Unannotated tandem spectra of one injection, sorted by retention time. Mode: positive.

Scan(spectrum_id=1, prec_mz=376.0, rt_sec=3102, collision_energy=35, peaks=[(308.0,100),(309.0,12)])

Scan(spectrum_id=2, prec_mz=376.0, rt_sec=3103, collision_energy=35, peaks=[(308.0,100),(309.1,11)])

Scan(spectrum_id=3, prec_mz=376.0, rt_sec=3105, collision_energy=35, peaks=[(307.9,100),(308.9,12)])

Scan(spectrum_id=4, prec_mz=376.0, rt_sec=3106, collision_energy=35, peaks=[(307.9,100),(308.9,12)])

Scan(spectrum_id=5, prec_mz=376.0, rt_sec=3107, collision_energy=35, peaks=[(307.9,100),(309.0,13)])

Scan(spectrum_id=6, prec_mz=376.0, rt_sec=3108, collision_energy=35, peaks=[(308.0,100),(309.1,11)])

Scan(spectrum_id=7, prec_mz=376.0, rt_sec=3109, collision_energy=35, peaks=[(307.9,100),(308.9,14)])

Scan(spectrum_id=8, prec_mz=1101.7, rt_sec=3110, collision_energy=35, peaks=[(339.3,5),(485.2,14),(486.2,11),(504.3,5),(514.3,4),(536.4,3),(607.3,10),(632.4,5),(647.3,22),(648.4,5),(665.3,100),(666.4,26),(745.3,3),(834.3,5),(859.4,6),(891.7,7),(892.4,12),(1043.5,43),(1044.4,9),(1063.1,3),(1083.5,23),(1084.6,12)])

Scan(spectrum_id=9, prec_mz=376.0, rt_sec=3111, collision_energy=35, peaks=[(307.9,100),(308.9,12)])

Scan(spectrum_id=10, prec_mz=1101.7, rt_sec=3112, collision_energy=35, peaks=[(339.2,4),(485.4,14),(486.4,6),(504.3,3),(598.4,5),(607.4,8),(632.4,4),(647.3,18),(648.2,4),(665.2,100),(666.4,28),(745.4,5),(834.3,5),(859.3,3),(891.2,3),(892.4,8),(893.2,3),(1043.4,31),(1044.5,10),(1082.7,3),(1083.6,20),(1084.7,9)])

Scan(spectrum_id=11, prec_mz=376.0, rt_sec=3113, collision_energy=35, peaks=[(307.9,100),(308.9,13)])

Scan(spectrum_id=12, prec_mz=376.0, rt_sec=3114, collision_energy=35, peaks=[(308.0,100),(309.0,12)])

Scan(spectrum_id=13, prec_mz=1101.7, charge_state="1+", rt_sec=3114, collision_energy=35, peaks=[(339.2,5),(391.3,3),(485.2,11),(486.2,10),(504.2,4),(514.2,3),(607.2,8),(632.4,5),(647.3,23),(648.2,7),(665.2,100),(666.3,22),(834.3,5),(859.3,4),(891.4,6),(892.4,10),(971.5,3),(988.4,3),(1043.3,31),(1044.5,4),(1083.6,27),(1084.5,8)])

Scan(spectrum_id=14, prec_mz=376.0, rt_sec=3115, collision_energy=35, peaks=[(308.0,100),(309.0,11)])

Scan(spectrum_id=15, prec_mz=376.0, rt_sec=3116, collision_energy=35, peaks=[(307.9,100),(309.0,12)])

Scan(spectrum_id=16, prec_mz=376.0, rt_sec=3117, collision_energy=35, peaks=[(308.0,100),(309.1,11)])

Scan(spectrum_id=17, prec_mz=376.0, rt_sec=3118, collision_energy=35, peaks=[(308.0,100),(309.1,11)])

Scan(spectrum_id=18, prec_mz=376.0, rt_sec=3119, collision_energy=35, peaks=[(308.0,100),(309.0,11)])

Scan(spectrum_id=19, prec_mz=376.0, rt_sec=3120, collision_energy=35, peaks=[(307.9,100),(308.9,12)])

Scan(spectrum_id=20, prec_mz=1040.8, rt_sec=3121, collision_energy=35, peaks=[(570.6,44),(593.4,33),(710.4,37),(722.4,34),(804.7,31),(812.6,46),(856.9,40),(924.5,64),(932.7,57),(934.6,36),(948.6,42),(949.7,43),(950.7,43),(953.4,33),(993.1,70),(994.1,54),(995.3,33),(1005.4,61),(1011.6,34),(1019.3,37),(1021.7,100),(1022.6,48)])

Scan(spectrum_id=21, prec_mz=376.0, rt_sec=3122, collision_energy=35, peaks=[(308.0,100),(309.1,11)])

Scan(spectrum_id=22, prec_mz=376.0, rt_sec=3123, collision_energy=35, peaks=[(308.0,100),(309.1,10)])

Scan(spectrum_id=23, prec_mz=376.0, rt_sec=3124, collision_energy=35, peaks=[(308.0,100),(309.1,10)])

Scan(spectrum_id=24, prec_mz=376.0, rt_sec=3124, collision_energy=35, peaks=[(308.0,100),(309.0,11)])

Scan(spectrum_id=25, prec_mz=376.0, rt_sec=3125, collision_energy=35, peaks=[(307.9,100),(308.9,11)])

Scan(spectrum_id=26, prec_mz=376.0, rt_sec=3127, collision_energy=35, peaks=[(308.0,100),(309.1,12)])

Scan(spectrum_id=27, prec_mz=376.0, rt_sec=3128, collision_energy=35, peaks=[(308.0,100),(309.1,11)])

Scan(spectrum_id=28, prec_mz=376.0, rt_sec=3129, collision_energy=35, peaks=[(308.0,100),(309.0,10)])

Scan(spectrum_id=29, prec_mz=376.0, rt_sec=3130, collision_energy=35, peaks=[(308.0,100),(309.0,12)])

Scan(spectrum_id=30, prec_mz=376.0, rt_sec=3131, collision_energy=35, peaks=[(307.9,100),(309.0,12)])

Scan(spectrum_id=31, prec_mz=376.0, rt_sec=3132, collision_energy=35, peaks=[(307.9,100),(308.9,11)])

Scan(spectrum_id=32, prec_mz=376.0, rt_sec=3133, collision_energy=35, peaks=[(308.0,100),(309.0,10)])

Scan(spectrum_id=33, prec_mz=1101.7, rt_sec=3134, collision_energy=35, peaks=[(339.1,4),(485.2,9),(486.2,9),(504.4,4),(607.3,9),(632.1,4),(647.3,15),(648.3,6),(665.3,100),(666.3,23),(745.3,4),(834.3,3),(859.4,4),(891.4,6),(892.3,13),(1042.8,3),(1043.4,30),(1044.4,5),(1062.9,3),(1081.7,4),(1083.6,27),(1084.6,10)])

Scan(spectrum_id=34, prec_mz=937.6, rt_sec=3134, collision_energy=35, peaks=[(405.2,3),(497.3,4),(519.3,10),(520.4,3),(659.4,46),(660.4,12),(681.3,100),(682.3,31),(775.5,8),(776.5,3)])

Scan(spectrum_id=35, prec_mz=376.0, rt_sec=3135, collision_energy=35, peaks=[(307.9,100),(308.9,12)])

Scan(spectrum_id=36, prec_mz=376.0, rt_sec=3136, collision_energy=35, peaks=[(307.9,100),(309.0,13)])

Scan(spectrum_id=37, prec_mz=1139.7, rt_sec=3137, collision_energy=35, peaks=[(609.3,22),(1010.6,4),(1011.5,2),(1053.6,2),(1054.7,2),(1079.6,7),(1081.5,100),(1082.6,55),(1083.6,3),(1111.7,2),(1119.6,3),(1120.9,4),(1121.6,34),(1122.6,23)])

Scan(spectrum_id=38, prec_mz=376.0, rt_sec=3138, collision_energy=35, peaks=[(308.0,100),(309.0,12)])

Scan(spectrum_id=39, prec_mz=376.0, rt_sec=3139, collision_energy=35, peaks=[(308.0,100),(309.1,13)])

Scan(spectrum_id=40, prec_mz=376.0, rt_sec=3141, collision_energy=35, peaks=[(308.0,100),(309.1,10)])

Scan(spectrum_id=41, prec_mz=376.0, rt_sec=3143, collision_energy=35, peaks=[(307.9,100),(309.0,12)])

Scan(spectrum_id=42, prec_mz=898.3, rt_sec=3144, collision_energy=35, peaks=[(557.4,52),(573.4,46),(662.3,23),(723.5,23),(724.6,23),(725.4,48),(726.5,25),(767.4,58),(768.4,99),(811.5,33),(812.5,37),(813.4,28),(840.5,27),(851.2,31),(859.6,25),(860.9,44),(867.0,25),(877.2,36),(878.1,66),(879.4,100),(880.4,60),(881.7,30)])

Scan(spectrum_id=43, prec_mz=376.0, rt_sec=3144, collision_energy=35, peaks=[(308.0,100),(309.1,12)])

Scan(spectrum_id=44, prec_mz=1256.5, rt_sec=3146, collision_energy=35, peaks=[(397.3,2),(448.2,2),(609.3,100),(610.3,39),(611.2,6),(1215.9,2)])

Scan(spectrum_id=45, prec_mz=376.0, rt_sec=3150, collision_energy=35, peaks=[(308.0,100),(309.0,10)])

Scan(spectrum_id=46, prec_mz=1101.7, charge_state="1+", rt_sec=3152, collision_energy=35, peaks=[(339.2,4),(485.3,11),(486.3,8),(536.2,4),(607.2,10),(632.3,3),(647.2,20),(648.4,5),(665.2,100),(666.3,24),(745.2,4),(891.4,5),(892.4,15),(893.4,4),(970.5,3),(988.6,4),(1043.3,32),(1044.4,7),(1081.4,3),(1082.7,5),(1083.6,28),(1084.7,11)])

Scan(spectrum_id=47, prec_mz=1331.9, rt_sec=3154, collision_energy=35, peaks=[(609.4,88),(722.4,29),(799.6,100),(800.6,43),(810.3,26),(856.6,28),(917.0,26),(937.0,32),(937.7,29),(1035.5,36),(1157.9,37),(1201.1,37),(1283.9,34),(1284.6,52),(1285.5,42),(1291.4,49),(1293.3,24),(1294.2,37),(1295.4,27),(1307.6,29),(1312.3,43),(1313.4,29)])

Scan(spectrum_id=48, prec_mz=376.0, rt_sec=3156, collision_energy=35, peaks=[(307.9,100),(309.0,13)])

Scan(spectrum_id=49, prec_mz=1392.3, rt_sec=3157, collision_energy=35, peaks=[(609.3,49),(810.7,32),(829.6,32),(934.5,100),(937.5,46),(1011.8,32),(1014.0,40),(1085.1,30),(1103.2,30),(1254.7,29),(1272.0,29),(1331.6,31),(1343.8,90),(1344.8,78),(1345.7,52),(1352.0,31),(1352.7,53),(1353.7,51),(1355.1,40),(1359.2,53),(1372.0,31),(1373.1,37)])

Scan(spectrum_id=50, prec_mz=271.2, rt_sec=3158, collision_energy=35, peaks=[(131.3,3),(158.2,4),(166.9,4),(168.0,12),(173.2,4),(178.2,3),(204.0,29),(206.2,3),(211.1,3),(212.2,10),(215.3,6),(227.2,6),(228.4,4),(229.3,8),(230.0,7),(231.1,4),(242.0,100),(243.9,26),(253.4,15),(254.4,4),(263.4,26),(271.3,41)])

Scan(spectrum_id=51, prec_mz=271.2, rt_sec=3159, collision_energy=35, peaks=[(81.4,14),(88.2,8),(148.7,25),(158.3,9),(166.1,9),(168.2,45),(176.0,11),(182.6,33),(204.1,61),(205.1,27),(206.1,36),(215.4,11),(226.6,14),(230.0,9),(231.0,18),(240.1,7),(241.9,100),(244.2,14),(251.9,13),(253.0,9),(262.8,23),(271.2,39)])

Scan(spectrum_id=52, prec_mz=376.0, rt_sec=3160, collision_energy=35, peaks=[(307.9,100),(309.0,12)])

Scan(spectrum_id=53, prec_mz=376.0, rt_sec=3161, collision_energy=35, peaks=[(307.9,100),(309.0,13)])

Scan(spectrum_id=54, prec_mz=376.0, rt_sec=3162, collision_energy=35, peaks=[(307.9,100),(309.0,12)])

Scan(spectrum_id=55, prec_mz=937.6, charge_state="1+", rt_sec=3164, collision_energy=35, peaks=[(405.2,3),(497.3,4),(519.3,6),(520.4,2),(659.4,37),(660.4,11),(681.3,100),(682.4,27),(775.5,7),(776.5,3)])

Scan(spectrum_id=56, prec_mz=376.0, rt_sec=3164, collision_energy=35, peaks=[(307.9,100),(309.0,11)])

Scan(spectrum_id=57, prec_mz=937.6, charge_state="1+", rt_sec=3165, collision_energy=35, peaks=[(405.3,2),(497.3,4),(519.3,8),(520.4,2),(659.4,39),(660.4,13),(681.3,100),(682.3,29),(775.5,8),(776.6,3)])

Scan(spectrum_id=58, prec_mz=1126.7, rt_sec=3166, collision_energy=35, peaks=[(899.7,2),(995.6,7),(1038.6,3),(1065.5,6),(1066.6,100),(1067.6,33),(1068.6,8),(1096.7,4),(1106.6,26),(1107.6,9),(1108.7,2)])

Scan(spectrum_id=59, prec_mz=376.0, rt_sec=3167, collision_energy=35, peaks=[(308.0,100),(309.1,12)])

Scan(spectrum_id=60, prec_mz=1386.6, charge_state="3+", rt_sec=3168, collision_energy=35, peaks=[(609.2,100),(610.2,28),(775.5,19),(778.3,19),(830.0,23),(1176.2,18),(1196.8,19),(1215.8,17),(1267.2,21),(1268.2,18),(1321.5,19),(1338.3,31),(1339.2,69),(1339.9,18),(1340.7,18),(1347.5,30),(1348.4,26),(1349.2,47),(1350.3,18),(1351.6,23),(1365.1,27),(1619.7,19)])

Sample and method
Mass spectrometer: LTQ-FT (Thermo Fisher Scientific)
Run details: a blank or control run
Data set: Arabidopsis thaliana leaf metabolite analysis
